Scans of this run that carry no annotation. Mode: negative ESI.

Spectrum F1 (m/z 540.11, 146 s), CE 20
mass,Relative
255.23,100.0
480.21,23.6

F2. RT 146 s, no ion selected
mass,Relative
480.12,100.0
489.44,81.2
587.88,43.8
662.79,43.8

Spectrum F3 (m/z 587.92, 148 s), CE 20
mass,Relative
303.25,100.0
528.20,59.7
587.94,52.7
250.99,24.0
567.95,20.5
271.00,19.4
259.23,19.0
379.97,18.2
360.03,15.5
588.17,15.1
424.06,14.7
448.02,13.6
399.90,12.0
268.95,11.6
318.10,10.9
310.99,10.5
527.98,10.5
306.01,10.1
336.00,10.1
375.94,10.1
466.03,9.7
481.10,9.3
483.88,9.3
508.02,9.3
519.61,9.3
249.02,8.9
291.00,8.5
549.89,8.5

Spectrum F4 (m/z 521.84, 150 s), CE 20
mass,Relative
521.90,100.0
142.92,36.3
144.90,31.7
503.84,23.5
162.87,23.2
501.91,23.2
349.14,18.9
378.00,17.4
153.01,16.6
481.90,16.2
476.17,15.1
421.88,13.9
337.98,13.1
342.05,12.7
485.74,12.0
461.86,11.6
164.91,11.2
396.04,11.2
437.96,11.2
203.01,10.8
253.27,10.4
360.06,10.4
381.80,10.4
309.07,10.0
264.96,9.6
306.95,9.3
374.00,9.3
245.00,8.5

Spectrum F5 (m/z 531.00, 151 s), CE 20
mass,Relative
530.92,100.0
366.98,40.9
346.98,32.1
322.99,31.0
473.25,28.8
342.98,26.9
386.98,25.0
426.93,24.7
510.92,24.2
450.93,23.6
406.93,21.4
302.97,20.8
339.01,18.6
319.04,16.8
470.88,14.8
411.01,14.0
340.94,13.5
327.02,13.4
362.96,12.9
430.94,12.7
356.99,11.6
379.03,10.9
307.02,10.7
311.05,10.7
309.01,10.2
317.03,10.2
325.04,9.6
382.95,9.6

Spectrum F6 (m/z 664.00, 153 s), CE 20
mass,Relative
366.95,100.0
663.95,84.8
499.85,74.3
490.97,69.5
563.91,42.8
423.83,40.0
460.00,38.1
627.81,34.3
367.93,32.4
434.04,32.4
501.94,32.4
345.00,31.4
306.98,30.5
539.89,28.6
595.96,27.6
284.97,24.8
338.85,22.9
417.77,22.9
324.92,21.9
543.94,21.9
409.04,20.9
477.91,20.9
479.88,20.9
603.85,20.9
644.10,20.9
283.06,19.0
354.05,19.0
470.92,19.0

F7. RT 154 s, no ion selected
mass,Relative
489.05,100.0
480.06,78.6
516.50,14.3

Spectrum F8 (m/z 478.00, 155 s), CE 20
mass,Relative
281.22,100.0
477.93,14.8
192.99,9.7
305.00,7.4
281.60,5.8
459.74,3.9
241.03,3.5
329.99,3.5
253.21,3.2
224.96,3.0
308.05,3.0
413.85,2.7
206.98,2.6
220.96,2.6
314.04,2.6
378.02,2.6
214.24,2.5
441.91,2.3
183.02,2.0
221.17,2.0
381.83,2.0
418.17,2.0

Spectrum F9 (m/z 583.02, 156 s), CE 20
mass,Relative
582.87,100.0
399.00,80.0
379.03,66.3
583.12,62.1
338.93,54.7
374.94,48.4
562.91,45.3
317.10,44.2
328.98,38.9
390.89,35.8
345.08,34.7
359.01,32.6
418.90,31.6
514.64,31.6
438.85,30.5
377.03,29.5
502.91,29.5
522.80,29.5
542.90,29.5
430.95,26.3
315.12,25.3
478.92,25.3
524.80,25.3
419.14,23.2
504.96,22.1
335.14,21.1
381.00,20.0
360.99,18.9

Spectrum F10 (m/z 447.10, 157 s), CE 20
mass,Relative
446.96,100.0
322.94,28.6
406.94,23.9
346.97,21.9
319.02,21.0
427.00,18.0
302.98,17.4
386.95,17.4
342.98,15.0
282.98,13.0
366.95,11.9
243.05,11.7
327.16,10.8
359.02,10.4
325.01,9.8
340.94,8.2
344.98,7.4
256.90,6.7
363.04,6.1
326.92,5.4
300.88,5.2
328.94,5.0
373.04,5.0
380.95,4.6
428.86,4.3
298.98,4.1
214.10,3.7
304.97,3.7

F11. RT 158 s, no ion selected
mass,Relative
489.78,100.0
428.17,90.9

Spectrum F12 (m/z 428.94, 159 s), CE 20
mass,Relative
428.91,100.0
368.96,39.3
408.94,27.5
341.02,25.7
388.98,25.3
304.97,21.5
348.95,20.4
329.06,18.4
324.98,18.2
309.06,15.0
300.95,14.6
365.03,12.3
410.91,11.9
265.01,10.3
303.08,8.5
221.01,8.3
171.02,7.9
347.11,7.9
321.05,7.5
299.07,7.1
385.03,7.1
237.06,6.9
284.98,6.7
331.00,6.5
345.05,6.5
280.96,5.9
214.99,5.5
101.20,4.9

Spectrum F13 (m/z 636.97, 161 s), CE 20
mass,Relative
636.96,100.0
576.89,51.6
412.97,33.9
364.90,33.1
372.96,33.1
406.92,30.6
472.95,30.6
512.90,29.8
385.06,27.4
318.87,25.8
316.95,24.2
452.94,24.2
476.87,24.2
313.05,21.8
616.95,21.8
357.08,21.0
434.91,21.0
498.83,19.4
424.98,18.5
496.96,17.7
516.86,17.7
556.94,16.9
341.40,16.1
432.92,15.3
370.90,14.5
437.00,14.5
596.95,14.5
299.14,13.7

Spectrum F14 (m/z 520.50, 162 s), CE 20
mass,Relative
337.00,100.0
500.90,90.0
356.95,81.4
480.86,68.6
352.90,61.4
440.93,61.4
396.95,60.0
420.94,58.5
460.96,58.5
328.98,55.7
334.99,55.7
346.98,55.7
416.90,55.7
360.99,52.8
376.98,52.8
353.85,51.4
333.03,50.0
474.19,50.0
374.90,48.6
301.02,47.1
412.73,47.1
436.88,44.3
354.97,40.0
358.90,38.6
313.01,37.1
304.95,35.7
347.22,34.3
331.01,32.8

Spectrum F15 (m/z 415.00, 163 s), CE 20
mass,Relative
414.92,100.0
394.94,40.2
354.99,32.3
374.93,27.9
334.97,26.1
315.03,13.7
310.97,13.5
396.91,10.8
223.08,8.7
291.05,8.1
350.98,7.9
330.99,7.5
300.97,7.0
270.98,6.4
250.95,6.2
216.98,6.0
242.06,5.8
307.01,5.4
269.01,5.2
247.01,5.0
378.95,4.6
317.01,4.4
326.95,4.1
325.12,3.9
171.10,3.5
195.07,3.5
207.29,3.5
397.17,3.5

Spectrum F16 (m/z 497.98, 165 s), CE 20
mass,Relative
498.02,100.0
334.02,33.2
309.99,26.5
480.03,21.9
373.96,21.4
352.27,21.0
330.03,20.6
477.90,20.6
457.91,20.2
314.19,19.3
437.95,19.3
417.93,18.9
193.00,18.5
308.03,17.7
302.03,16.4
353.99,16.4
397.97,15.6
171.05,15.1
433.95,15.1
393.98,14.3
316.00,12.2
368.05,11.8
222.95,11.3
300.01,11.3
327.98,11.3
172.12,10.1
305.03,10.1
335.85,10.1

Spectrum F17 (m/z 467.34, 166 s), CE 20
mass,Relative
446.95,100.0
323.04,86.4
343.03,82.7
386.95,81.5
319.01,72.8
467.26,72.8
366.94,66.7
346.94,58.0
302.96,55.6
381.90,55.6
426.93,53.1
406.92,50.6
358.94,45.7
298.98,33.3
282.94,28.4
361.01,28.4
341.08,27.2
295.00,25.9
337.11,25.9
467.66,21.0
181.14,19.7
403.06,18.5
344.98,16.0
315.00,14.8
280.95,12.3
306.93,12.3
321.91,12.3
370.85,12.3

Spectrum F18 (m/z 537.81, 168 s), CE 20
mass,Relative
253.20,100.0
537.85,48.7
538.16,47.0
373.96,41.9
353.97,38.5
497.91,29.9
358.08,27.3
478.20,25.6
393.98,22.2
437.87,22.2
519.64,22.2
426.52,20.5
245.30,17.9
301.99,17.1
178.95,15.4
309.95,15.4
327.00,15.4
364.08,14.5
413.93,14.5
342.09,13.7
350.01,12.8
368.09,12.0
517.91,12.0
261.04,11.1
397.99,11.1
237.02,10.3
301.00,10.3
380.08,10.3

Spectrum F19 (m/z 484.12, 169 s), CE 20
mass,Relative
312.28,100.0
483.92,7.1
339.95,4.5
311.01,3.5
189.11,3.2
360.23,3.1
424.02,3.1
312.75,3.0
320.01,2.5
145.07,2.4

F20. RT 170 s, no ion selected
mass,Relative
446.85,100.0

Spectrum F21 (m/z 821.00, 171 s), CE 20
mass,Relative
820.85,100.0
638.97,55.4
556.91,39.1
466.99,35.9
596.87,35.9
365.04,34.8
336.99,31.5
414.90,30.4
524.91,30.4
554.85,30.4
617.02,30.4
380.94,28.3
516.99,27.2
299.12,26.1
376.99,25.0
495.01,22.8
576.91,22.8
675.00,22.8
502.87,21.7
478.91,20.7
612.90,20.7
800.92,20.7
434.86,19.6
474.92,19.6
550.90,19.6
580.84,19.6
756.80,19.6
324.98,18.5

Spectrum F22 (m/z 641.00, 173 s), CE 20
mass,Relative
640.86,100.0
416.95,95.7
620.90,89.8
373.01,82.6
580.90,76.8
309.21,68.1
370.85,68.1
600.94,65.2
456.90,62.3
367.01,58.0
390.89,55.1
323.97,52.2
436.89,49.3
641.13,47.8
476.91,46.4
514.97,46.4
375.01,44.9
412.95,44.9
458.95,39.1
481.00,39.1
493.00,39.1
534.84,36.2
340.95,34.8
333.05,31.9
408.95,31.9
453.08,31.9
352.95,30.4
405.09,30.4

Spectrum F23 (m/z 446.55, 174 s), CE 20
mass,Relative
446.92,100.0
426.89,37.9
446.16,29.8
406.97,28.1
303.03,27.4
322.99,24.9
366.94,18.9
348.94,15.6
346.93,13.9
319.01,13.2
386.96,12.6
305.08,11.2
343.02,10.4
361.05,8.9
219.00,8.2
320.99,7.9
340.96,7.7
362.97,7.5
283.04,7.0
315.02,6.3
324.99,5.8
300.98,5.6
326.93,5.6
428.96,5.4
286.90,5.3
299.06,5.3
126.98,4.2
233.01,4.2

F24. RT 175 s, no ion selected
mass,Relative
405.43,100.0
490.00,80.0
450.50,40.0
552.50,20.0

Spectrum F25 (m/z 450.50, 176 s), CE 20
mass,Relative
306.98,100.0
337.00,74.2
390.90,64.0
430.89,51.6
326.94,48.5
193.00,46.4
410.87,35.1
350.94,32.0
211.16,25.8
311.01,23.7
371.10,22.7
267.01,20.6
345.05,20.6
316.92,18.6
366.96,15.5
170.98,13.4
387.02,13.4
265.00,12.4
346.88,10.3
257.03,9.3
309.04,9.3
278.91,8.2
286.95,8.2
276.94,6.2
298.94,6.2
364.96,6.2
414.72,5.2
432.83,5.2

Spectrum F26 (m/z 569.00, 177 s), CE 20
mass,Relative
568.89,100.0
384.91,53.4
374.94,40.6
548.85,38.5
341.04,37.8
360.94,36.5
404.96,35.1
444.94,34.4
317.61,31.8
352.94,31.1
400.98,29.7
528.89,29.7
378.92,28.4
342.95,27.0
335.00,26.3
468.91,25.7
424.94,24.3
428.90,24.3
354.99,23.0
402.98,23.0
301.00,21.6
388.85,21.6
569.13,20.3
325.08,19.6
422.92,19.6
431.03,19.6
488.89,19.6
376.94,18.2

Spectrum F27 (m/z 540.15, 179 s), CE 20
mass,Relative
255.23,100.0
480.23,27.1
540.11,6.4
519.93,4.7
367.05,4.0
539.91,3.8
224.09,2.9
439.87,2.7
480.59,2.7
412.10,2.5
347.96,2.4
235.02,2.1
263.02,2.1

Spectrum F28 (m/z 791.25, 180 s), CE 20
mass,Relative
310.93,100.0
333.03,90.2
566.86,70.6
382.98,60.8
586.91,54.9
705.44,54.9
400.90,52.9
500.95,52.9
426.96,49.0
358.97,45.1
420.92,45.1
498.91,43.1
504.96,43.1
791.04,43.1
578.85,41.2
506.96,39.2
754.95,39.2
546.89,37.3
447.92,35.3
710.97,35.3
346.94,31.4
381.12,31.4
325.04,29.4
486.99,29.4
595.01,29.4
690.82,29.4
730.91,29.4
414.86,27.4

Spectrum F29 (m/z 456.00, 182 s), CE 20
mass,Relative
456.03,100.0
284.26,41.6
375.99,26.3
415.89,24.4
395.96,22.0
311.92,17.7
435.91,17.2
179.06,14.8
356.09,13.4
159.11,12.4
172.10,12.4
417.99,11.5
214.16,10.5
334.05,10.0
199.00,9.1
308.07,9.1
336.02,8.1
177.08,7.2
347.90,7.2
239.06,6.7
335.00,6.2
197.05,5.7
197.30,5.7
243.10,5.7
305.89,5.7
322.01,5.7
332.00,5.7
394.25,5.7

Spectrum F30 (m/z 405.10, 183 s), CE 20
mass,Relative
404.96,100.0
172.11,25.7
186.12,24.8
324.98,24.6
344.97,22.0
384.97,21.4
281.00,20.6
260.98,19.2
365.00,16.8
359.15,13.9
321.05,10.7
316.94,10.3
241.01,9.7
301.04,9.5
338.95,9.1
377.12,9.1
283.05,8.5
304.95,6.7
145.06,6.5
148.00,5.3
193.03,4.9
340.93,4.9
217.05,4.6
233.03,4.4
318.97,4.2
336.87,4.0
385.29,3.8
123.20,3.6

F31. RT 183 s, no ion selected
mass,Relative
447.00,100.0

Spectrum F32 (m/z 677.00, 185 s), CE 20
mass,Relative
676.92,100.0
472.93,57.7
400.99,39.9
452.95,32.2
656.90,30.3
428.92,26.2
388.96,23.8
304.95,23.2
366.91,23.2
492.91,23.2
315.03,22.6
490.90,21.4
420.94,20.8
532.89,20.2
512.93,19.6
636.85,19.6
328.95,19.0
346.98,15.5
426.96,15.5
468.88,14.9
412.97,13.7
658.89,13.7
376.91,13.1
380.91,13.1
391.00,13.1
338.99,12.5
387.08,12.5
307.04,11.9

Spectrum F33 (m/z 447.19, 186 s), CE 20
mass,Relative
446.91,100.0
322.97,28.0
303.03,25.9
366.95,24.8
406.96,23.6
386.95,22.3
342.95,18.4
346.99,15.9
426.95,14.1
340.99,11.4
382.95,9.3
263.04,8.9
362.96,8.0
338.97,7.9
326.96,7.7
355.99,7.3
356.92,7.3
301.05,7.1
402.94,6.8
259.05,6.6
320.96,6.4
358.93,5.9
283.02,5.5
324.95,5.5
364.90,5.5
379.05,5.4
186.10,5.2
257.01,5.2

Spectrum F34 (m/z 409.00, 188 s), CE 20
mass,Relative
408.93,100.0
305.00,47.4
388.96,33.0
368.97,26.0
348.98,24.5
294.89,18.3
308.99,17.7
324.99,17.3
312.90,16.5
328.99,15.6
390.88,11.1
276.95,10.3
321.02,8.7
340.99,8.3
313.19,8.0
323.00,8.0
172.09,7.8
345.02,7.7
245.06,6.9
346.15,6.9
303.00,6.5
285.01,5.1
292.89,5.0
301.00,5.0
255.01,4.9
364.98,4.8
360.96,4.7
200.20,4.0

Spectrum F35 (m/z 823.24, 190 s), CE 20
mass,Relative
822.89,100.0
578.87,42.8
618.95,38.1
486.89,35.4
528.91,34.7
312.99,26.5
662.90,26.5
718.97,25.9
658.86,25.2
802.82,24.5
558.96,23.8
690.87,23.8
323.01,23.1
722.85,22.4
522.84,21.8
536.83,21.8
554.90,21.8
497.01,21.1
469.01,20.4
354.96,19.7
623.03,19.7
460.96,19.0
514.94,19.0
598.95,19.0
614.95,19.0
765.10,19.0
414.98,18.4
518.86,18.4

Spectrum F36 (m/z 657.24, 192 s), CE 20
mass,Relative
312.32,100.0
656.92,49.6
392.90,22.9
492.97,20.5
432.92,18.4
480.99,18.0
636.87,18.0
512.90,15.7
472.91,15.3
410.98,15.1
452.94,14.9
312.83,13.6
470.91,12.6
536.95,12.4
334.94,11.8
413.00,11.4
364.94,11.2
358.96,10.7
374.98,10.5
370.94,10.3
404.90,10.3
616.92,10.3
477.02,9.7
315.03,9.3
346.98,9.3
657.56,9.1
496.95,8.9
328.95,8.5

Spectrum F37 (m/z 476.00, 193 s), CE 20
mass,Relative
475.96,100.0
415.96,48.5
214.15,44.6
455.92,37.1
331.95,34.6
199.00,31.7
329.94,30.7
476.30,30.2
305.93,28.7
215.19,25.2
302.97,24.8
311.98,24.3
458.05,22.8
435.93,22.3
310.94,21.8
171.02,21.3
395.90,21.3
219.06,20.8
389.90,20.3
375.94,19.3
384.01,18.8
365.98,16.3
172.06,15.8
372.04,14.9
352.03,14.4
379.15,13.4
179.04,12.4
324.00,12.4

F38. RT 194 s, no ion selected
mass,Relative
410.36,100.0
455.85,100.0

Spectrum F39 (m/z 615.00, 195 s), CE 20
mass,Relative
614.91,100.0
390.96,55.6
450.92,34.8
490.96,25.9
410.95,25.6
594.90,25.6
470.96,22.1
574.91,21.3
430.90,19.0
371.00,17.3
474.90,17.0
384.95,16.7
405.06,14.0
514.93,13.7
355.09,13.5
510.98,12.9
345.03,12.2
323.02,11.9
350.96,11.4
494.87,10.9
596.86,10.7
316.95,10.4
333.06,10.4
364.92,10.4
387.01,10.4
348.95,10.2
406.91,10.2
368.99,9.9

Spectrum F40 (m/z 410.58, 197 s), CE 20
mass,Relative
410.93,100.0
370.92,36.0
390.95,34.1
350.95,24.6
307.05,20.2
330.99,14.9
131.01,9.9
302.95,9.2
311.01,9.2
299.07,8.8
326.99,8.8
283.00,8.6
223.04,8.5
392.92,7.3
267.00,7.1
247.02,6.7
371.36,6.6
314.99,6.2
157.01,5.7
192.97,5.7
344.95,5.7
346.96,5.5
242.99,5.4
338.97,5.0
113.12,4.8
391.42,4.8
279.12,4.5
287.01,4.3

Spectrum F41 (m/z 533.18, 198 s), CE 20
mass,Relative
532.92,100.0
368.93,60.0
452.88,47.9
328.98,42.3
349.01,36.1
408.94,34.8
472.93,34.1
388.96,31.2
305.00,30.2
512.93,29.8
308.97,28.5
340.98,26.6
384.99,25.9
412.94,25.6
492.96,23.6
302.97,22.3
432.97,21.3
366.97,21.0
487.25,19.7
344.96,17.1
446.92,16.7
346.13,16.4
311.06,15.4
372.96,15.1
428.90,14.8
317.04,14.1
254.99,12.8
418.95,12.8

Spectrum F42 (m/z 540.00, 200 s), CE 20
mass,Relative
255.24,100.0
480.21,21.0
539.95,11.6
519.91,3.9
439.97,3.2
460.00,3.1
435.94,2.7
263.02,2.6
302.83,2.6
223.15,2.3
369.90,2.3
242.20,2.1
323.96,2.0

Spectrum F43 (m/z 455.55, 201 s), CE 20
mass,Relative
455.92,100.0
436.03,28.5
312.01,26.9
331.96,24.4
416.03,20.9
375.94,19.9
395.92,14.2
348.01,11.7
394.91,11.4
330.94,11.1
305.35,10.4
310.99,9.8
414.91,9.8
291.02,9.5
219.00,8.5
159.05,8.2
327.04,7.6
327.98,7.6
181.04,7.3
355.95,7.3
398.10,7.3
437.92,7.3
455.35,7.3
223.18,6.6
351.97,6.6
355.71,6.6
427.90,6.3
320.10,5.7

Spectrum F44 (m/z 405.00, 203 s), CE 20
mass,Relative
404.96,100.0
364.96,38.7
384.95,35.3
359.15,30.8
325.02,29.1
344.93,28.2
405.26,19.4
260.99,18.8
387.00,18.8
186.13,18.2
301.05,17.9
281.00,15.4
172.10,14.2
201.09,14.2
317.06,13.7
340.93,12.8
357.05,12.5
320.95,10.3
303.01,10.0
241.06,9.7
304.97,9.4
278.96,7.4
339.01,7.1
229.15,6.8
231.00,6.6
253.02,6.0
376.98,5.7
299.01,5.1

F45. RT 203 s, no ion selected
mass,Relative
426.14,100.0
509.40,18.2
440.50,12.1

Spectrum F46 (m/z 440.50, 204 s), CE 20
mass,Relative
376.86,100.0
340.97,87.0
420.93,70.1
422.85,61.0
316.95,57.1
380.94,57.1
360.91,48.1
400.93,45.4
336.96,36.4
311.05,27.3
332.88,23.4
163.12,20.8
292.91,20.8
320.96,19.5
189.05,18.2
313.04,15.6
228.92,11.7
317.18,11.7
354.91,11.7
373.05,11.7
202.98,10.4
294.89,10.4
314.99,9.1
135.07,7.8
268.97,7.8
299.04,7.8
317.38,7.8
374.88,7.8

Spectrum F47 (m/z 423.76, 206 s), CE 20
mass,Relative
423.97,100.0
251.04,64.6
147.01,47.7
343.93,47.7
383.99,43.1
145.00,33.1
403.91,31.5
363.95,23.8
215.14,20.8
312.12,18.5
320.04,16.9
395.95,16.9
214.15,16.1
131.89,15.4
169.02,15.4
315.99,15.4
359.95,15.4
323.99,14.6
166.05,13.8
258.10,13.8
337.95,13.8
119.10,13.1
317.98,13.1
173.29,11.5
113.06,10.8
207.03,10.8
339.96,10.8
193.99,10.0

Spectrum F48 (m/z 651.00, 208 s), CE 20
mass,Relative
650.89,100.0
466.93,56.6
446.93,50.8
486.94,38.9
570.90,36.5
630.90,31.0
610.90,26.5
374.98,26.2
550.93,24.9
418.95,24.1
426.94,23.5
632.88,22.5
335.10,21.7
406.94,20.9
403.02,20.6
526.89,20.6
415.03,20.4
417.00,20.1
448.93,19.8
352.97,19.6
546.88,19.0
360.95,18.8
506.90,18.5
349.02,18.2
488.94,18.2
423.05,17.7
438.95,17.7
343.01,17.2

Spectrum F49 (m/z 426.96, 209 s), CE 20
mass,Relative
426.92,100.0
406.92,34.1
366.99,27.4
386.95,25.9
342.99,19.5
326.99,19.3
346.94,13.1
298.93,11.4
408.86,10.6
322.97,9.6
255.08,7.4
263.01,7.4
318.92,7.4
303.03,7.2
340.90,7.2
181.03,6.7
352.77,6.2
338.98,5.7
362.94,5.7
379.08,5.4
145.11,5.2
201.05,5.2
283.03,5.2
304.96,4.4
301.18,4.2
250.94,4.0
267.02,4.0
154.99,3.5

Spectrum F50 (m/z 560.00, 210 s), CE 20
mass,Relative
559.90,100.0
539.93,73.7
513.75,62.6
242.99,54.5
431.92,52.5
282.96,47.5
500.02,43.4
332.00,35.4
560.06,35.4
263.00,34.4
375.97,32.3
326.94,27.3
395.93,25.2
216.98,24.2
439.90,24.2
519.99,24.2
387.00,23.2
255.05,22.2
433.96,22.2
266.95,21.2
491.75,21.2
302.95,20.2
364.09,20.2
329.03,19.2
351.99,19.2
306.97,18.2
343.95,18.2
236.98,17.2

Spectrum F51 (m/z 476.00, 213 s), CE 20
mass,Relative
475.92,100.0
455.94,45.5
219.00,30.8
199.01,27.4
435.90,25.5
332.04,23.7
415.91,22.5
395.91,20.0
376.02,19.7
476.28,17.8
407.89,17.2
172.05,16.9
398.05,16.9
179.04,13.5
439.72,12.9
372.07,12.0
300.05,11.1
214.10,10.8
429.75,10.8
308.00,10.2
324.02,10.2
304.12,9.5
216.09,9.2
431.99,8.6
143.00,8.3
216.97,8.3
389.90,8.3
220.97,7.7

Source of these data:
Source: Mus musculus
Mass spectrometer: ABI Sciex 5500 QTrap
Time: embryonic day 18.5
Genotype: Gpx4 knockout
Material: embryonic eye lens
Method: precursor scan 283, negative mode, C18
This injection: sample source: Eye lens tissue; chromatography: Reversed phase; Thermo Accucore C18 (100 x 4.6mm, 2um)
Title: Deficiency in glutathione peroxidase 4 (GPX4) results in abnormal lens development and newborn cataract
